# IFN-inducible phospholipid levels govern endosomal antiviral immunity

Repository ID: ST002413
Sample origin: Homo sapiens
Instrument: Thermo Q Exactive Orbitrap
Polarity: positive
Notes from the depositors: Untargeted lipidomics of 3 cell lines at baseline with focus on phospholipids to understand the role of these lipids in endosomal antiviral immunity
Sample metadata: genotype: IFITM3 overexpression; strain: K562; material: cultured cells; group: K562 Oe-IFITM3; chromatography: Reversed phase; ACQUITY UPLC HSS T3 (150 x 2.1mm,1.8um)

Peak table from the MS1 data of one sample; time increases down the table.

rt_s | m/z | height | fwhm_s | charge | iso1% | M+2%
531 | 241.123 | 1.6e4 | 100 | - | - | -
531 | 249.243 | 1.3e4 | 15 | - | - | -
531 | 235.122 | 1.1e4 | 32 | - | - | -
531 | 264.157 | 9.4e3 | 14 | - | - | -
531 | 344.984 | 9.1e3 | 7 | - | - | -
531 | 155.107 | 8.3e3 | 9 | - | - | -
531 | 372.347 | 7.2e3 | 8 | - | - | -
532 | 141.134 | 3.0e4 | 21 | - | - | -
532 | 132.134 | 2.6e4 | 26 | - | - | -
532 | 183.179 | 1.1e4 | 18 | - | - | -
532 | 183.194 | 9.8e3 | 12 | - | - | -
532 | 180.978 | 1.9e4 | 78 | - | - | -
532 | 438.379 | 1.0e4 | 15 | - | - | -
532 | 184.889 | 9.8e3 | 48 | - | - | -
532 | 227.212 | 9.2e3 | 7 | - | - | -
532 | 174.149 | 9.1e3 | 44 | - | - | -
532 | 282.949 | 8.8e3 | 39 | - | - | -
532 | 461.358 | 7.8e3 | 12 | - | - | -
534 | 286.931 | 2.1e4 | 187 | - | - | -
534 | 205.110 | 8.1e3 | 14 | - | - | -
534 | 477.369 | 5.2e4 | 13 | 1 | 30 | -
534 | 444.404 | 1.1e4 | 9 | - | - | -
534 | 421.322 | 8.1e3 | 6 | - | - | -
535 | 219.035 | 8.6e3 | 14 | - | - | -
535 | 855.582 | 7.9e3 | 6 | - | - | -
536 | 199.949 | 1.3e4 | 88 | - | - | -
536 | 371.162 | 9.3e3 | 22 | - | - | -
536 | 381.297 | 7.9e3 | 8 | - | - | -
536 | 374.909 | 7.9e3 | 4 | - | - | -
536 | 155.134 | 7.7e3 | 9 | - | - | -
537 | 260.117 | 5.6e4 | 135 | - | - | -
537 | 280.954 | 2.4e4 | 78 | - | - | -
537 | 162.907 | 8.8e3 | 12 | - | - | -
537 | 300.290 | 7.3e3 | 9 | - | - | -
538 | 203.113 | 4.5e4 | 491 | - | - | -
538 | 169.177 | 1.5e4 | 39 | - | - | -
538 | 237.137 | 1.3e4 | 67 | - | - | -
538 | 183.194 | 9.2e3 | 11 | - | - | -
538 | 176.144 | 6.5e3 | 5 | - | - | -
539 | 577.519 | 1.9e4 | 9 | 1 | 48 | -
539 | 156.033 | 1.7e4 | 97 | - | - | -
539 | 127.119 | 1.1e4 | 5 | - | - | -
539 | 156.079 | 8.5e3 | 20 | - | - | -
539 | 449.360 | 7.9e4 | 5 | 1 | 24 | -
539 | 427.378 | 5.1e4 | 11 | 1 | 41 | -
539 | 488.395 | 3.7e4 | 5 | - | - | -
539 | 469.425 | 2.1e4 | 5 | - | - | -
539 | 493.349 | 1.2e4 | 4 | - | - | -
539 | 167.034 | 7.9e3 | 11 | - | - | -
541 | 201.063 | 2.8e4 | 125 | - | - | -
541 | 249.265 | 1.1e4 | 12 | - | - | -
541 | 223.169 | 8.6e3 | 14 | - | - | -
541 | 811.559 | 8.2e3 | 9 | - | - | -
541 | 141.989 | 8.0e3 | 16 | - | - | -
541 | 627.535 | 8.9e4 | 5 | 1 | 44 | -
541 | 909.546 | 7.3e4 | 5 | 1 | 55 | -
541 | 887.564 | 5.0e4 | 5 | 1 | 49 | -
541 | 931.528 | 2.6e4 | 5 | - | - | -
541 | 193.191 | 1.0e4 | 19 | - | - | -
542 | 880.590 | 3.2e4 | 7 | 1 | 61 | -
542 | 603.534 | 2.8e4 | 8 | 1 | 53 | -
542 | 863.564 | 1.3e4 | 6 | - | - | -
542 | 341.305 | 1.1e4 | 28 | - | - | -
542 | 176.139 | 7.5e3 | 12 | - | - | -
543 | 675.543 | 4.7e4 | 5 | 1 | 49 | -
543 | 930.606 | 2.1e4 | 4 | - | - | -
543 | 885.546 | 1.8e4 | 9 | - | - | -
543 | 216.091 | 1.0e4 | 12 | - | - | -
543 | 418.989 | 7.8e3 | 7 | - | - | -
544 | 197.022 | 2.0e4 | 147 | - | - | -
544 | 644.510 | 1.1e4 | 9 | - | - | -
544 | 182.032 | 9.7e3 | 24 | - | - | -
545 | 491.385 | 3.5e4 | 11 | - | - | -
545 | 455.313 | 3.1e4 | 11 | - | - | -
545 | 711.494 | 1.8e4 | 4 | - | - | -
545 | 143.981 | 1.4e4 | 109 | - | - | -
545 | 197.211 | 1.0e4 | 33 | - | - | -
545 | 286.970 | 9.2e3 | 30 | - | - | -
545 | 299.258 | 8.3e3 | 8 | - | - | -
546 | 806.507 | 3.6e4 | 4 | - | - | -
546 | 219.174 | 2.9e4 | 4 | - | - | -
546 | 822.481 | 2.5e4 | 4 | - | - | -
546 | 239.200 | 8.1e3 | 13 | - | - | -
548 | 140.996 | 2.4e4 | 139 | - | - | -
548 | 158.012 | 2.3e4 | 21 | - | - | -
548 | 723.540 | 1.4e4 | 5 | - | - | -
548 | 204.090 | 8.9e3 | 18 | - | - | -
548 | 701.559 | 5.9e4 | 5 | 1 | 44 | -
548 | 159.033 | 4.2e4 | 147 | - | - | -
548 | 302.905 | 1.4e4 | 157 | - | - | -
548 | 235.122 | 1.3e4 | 34 | - | - | -
548 | 177.043 | 1.2e4 | 76 | - | - | -
548 | 175.955 | 1.1e4 | 83 | - | - | -
548 | 225.149 | 7.8e3 | 9 | - | - | -
550 | 906.606 | 5.3e4 | 5 | 1 | 46 | -
550 | 340.394 | 3.8e4 | 53 | - | - | -
550 | 629.550 | 3.4e4 | 5 | - | - | -
550 | 911.561 | 2.9e4 | 5 | - | - | -
550 | 257.211 | 1.8e4 | 5 | - | - | -
550 | 889.578 | 1.7e4 | 5 | - | - | -
550 | 483.441 | 1.4e4 | 5 | - | - | -
550 | 458.420 | 1.3e4 | 9 | - | - | -
550 | 496.900 | 1.2e4 | 208 | - | - | -
550 | 238.228 | 1.2e4 | 28 | - | - | -
550 | 155.175 | 9.6e3 | 18 | - | - | -
550 | 153.091 | 7.9e3 | 5 | - | - | -
550 | 463.376 | 4.3e4 | 7 | 1 | 29 | -
550 | 479.371 | 4.2e4 | 5 | - | - | -
550 | 441.394 | 3.6e4 | 7 | 1 | 38 | -
550 | 439.378 | 1.8e4 | 5 | - | - | -
550 | 140.068 | 1.3e4 | 140 | - | - | -
550 | 143.118 | 9.6e3 | 366 | - | - | -
550 | 265.216 | 7.4e3 | 6 | - | - | -
551 | 155.148 | 4.3e4 | 34 | - | - | -
551 | 386.399 | 1.0e4 | 3 | - | - | -
551 | 156.102 | 7.3e3 | 7 | - | - | -
552 | 202.092 | 3.9e4 | 137 | - | - | -
552 | 314.284 | 1.6e4 | 7 | - | - | -
552 | 195.138 | 9.3e3 | 12 | - | - | -
552 | 184.889 | 8.7e3 | 9 | - | - | -
553 | 219.054 | 1.4e4 | 119 | - | - | -
553 | 225.997 | 8.6e3 | 12 | - | - | -
553 | 204.954 | 2.0e4 | 101 | - | - | -
553 | 159.970 | 8.8e3 | 9 | - | - | -
553 | 216.159 | 8.4e3 | 10 | - | - | -
553 | 216.091 | 8.4e3 | 11 | - | - | -
555 | 141.134 | 3.3e4 | 18 | - | - | -
555 | 132.134 | 2.4e4 | 21 | - | - | -
555 | 127.119 | 1.7e4 | 18 | - | - | -
555 | 357.147 | 1.1e4 | 47 | - | - | -
555 | 175.985 | 9.7e3 | 16 | - | - | -
555 | 175.064 | 2.7e4 | 115 | - | - | -
555 | 132.181 | 8.9e3 | 23 | - | - | -
555 | 175.040 | 8.4e3 | 15 | - | - | -
557 | 219.127 | 5.7e4 | 141 | - | - | -
557 | 200.034 | 4.6e4 | 132 | - | - | -
557 | 241.036 | 3.9e4 | 98 | - | - | -
557 | 711.541 | 3.1e4 | 5 | - | - | -
557 | 365.105 | 2.1e4 | 111 | - | - | -
557 | 838.559 | 1.2e4 | 15 | - | - | -
557 | 241.011 | 1.1e4 | 53 | - | - | -
557 | 183.179 | 1.1e4 | 12 | - | - | -
557 | 139.018 | 1.1e4 | 78 | - | - | -
557 | 399.326 | 8.7e3 | 15 | - | - | -
557 | 374.909 | 8.0e3 | 11 | - | - | -
557 | 326.378 | 7.8e3 | 13 | - | - | -
557 | 882.606 | 9.0e4 | 4 | 1 | 40 | -
557 | 887.561 | 7.2e4 | 4 | 1 | 48 | -
557 | 865.580 | 3.5e4 | 6 | 1 | 53 | -
557 | 909.544 | 2.0e4 | 4 | - | - | -
557 | 239.978 | 1.7e4 | 99 | - | - | -
557 | 141.092 | 1.5e4 | 42 | - | - | -
557 | 155.107 | 1.2e4 | 25 | - | - | -
557 | 452.322 | 9.9e3 | 9 | - | - | -
557 | 811.560 | 9.7e3 | 7 | - | - | -
557 | 165.965 | 9.1e3 | 7 | - | - | -
557 | 188.143 | 8.3e3 | 5 | - | - | -
557 | 272.185 | 7.6e3 | 9 | - | - | -
558 | 658.526 | 4.1e4 | 7 | 1 | 39 | -
558 | 663.480 | 1.5e4 | 9 | - | - | -
558 | 788.543 | 1.4e4 | 14 | - | - | -
558 | 155.165 | 1.3e4 | 30 | - | - | -
558 | 134.145 | 1.1e4 | 23 | - | - | -
558 | 285.976 | 8.7e3 | 5 | - | - | -
559 | 548.468 | 4.0e4 | 15 | 1 | 41 | -
559 | 485.303 | 1.0e4 | 7 | - | - | -
559 | 328.186 | 9.7e3 | 7 | - | - | -
560 | 534.452 | 5.1e4 | 13 | 1 | 32 | -
560 | 198.080 | 3.8e4 | 139 | - | - | -
560 | 250.903 | 1.4e4 | 77 | - | - | -
560 | 341.397 | 1.1e4 | 23 | - | - | -
560 | 156.102 | 9.2e3 | 7 | - | - | -
560 | 155.134 | 9.2e3 | 9 | - | - | -
562 | 589.461 | 9.0e4 | 4 | 1 | 38 | -
562 | 808.569 | 3.7e4 | 6 | 1 | 46 | -
562 | 632.528 | 3.7e4 | 4 | - | - | -
562 | 183.194 | 1.0e4 | 15 | - | - | -
562 | 427.378 | 7.0e4 | 5 | 1 | 28 | -
562 | 161.014 | 4.7e4 | 156 | - | - | -
562 | 485.431 | 4.2e4 | 5 | - | - | -
562 | 553.390 | 3.9e4 | 4 | 1 | 36 | -
562 | 449.356 | 2.5e4 | 12 | - | - | -
562 | 618.512 | 2.5e4 | 4 | - | - | -
562 | 279.185 | 1.8e4 | 119 | - | - | -
562 | 169.177 | 1.7e4 | 40 | - | - | -
562 | 183.175 | 1.2e4 | 341 | - | - | -
562 | 238.010 | 9.4e3 | 21 | - | - | -
564 | 1210.813 | 4.2e4 | 4 | 1 | 78 | -
564 | 780.553 | 3.7e4 | 5 | 1 | 63 | -
564 | 220.034 | 2.2e4 | 130 | - | - | -
564 | 631.566 | 2.0e4 | 7 | - | - | -
564 | 444.404 | 1.8e4 | 4 | - | - | -
564 | 219.034 | 1.1e4 | 9 | - | - | -
564 | 371.163 | 9.3e3 | 7 | - | - | -
564 | 163.075 | 8.8e3 | 33 | - | - | -
564 | 177.978 | 8.6e3 | 29 | - | - | -
564 | 265.956 | 7.4e3 | 7 | - | - | -
564 | 756.553 | 4.7e4 | 7 | 1 | 52 | -
564 | 605.455 | 4.1e4 | 5 | - | - | -
564 | 908.622 | 2.2e4 | 7 | 1 | 53 | -
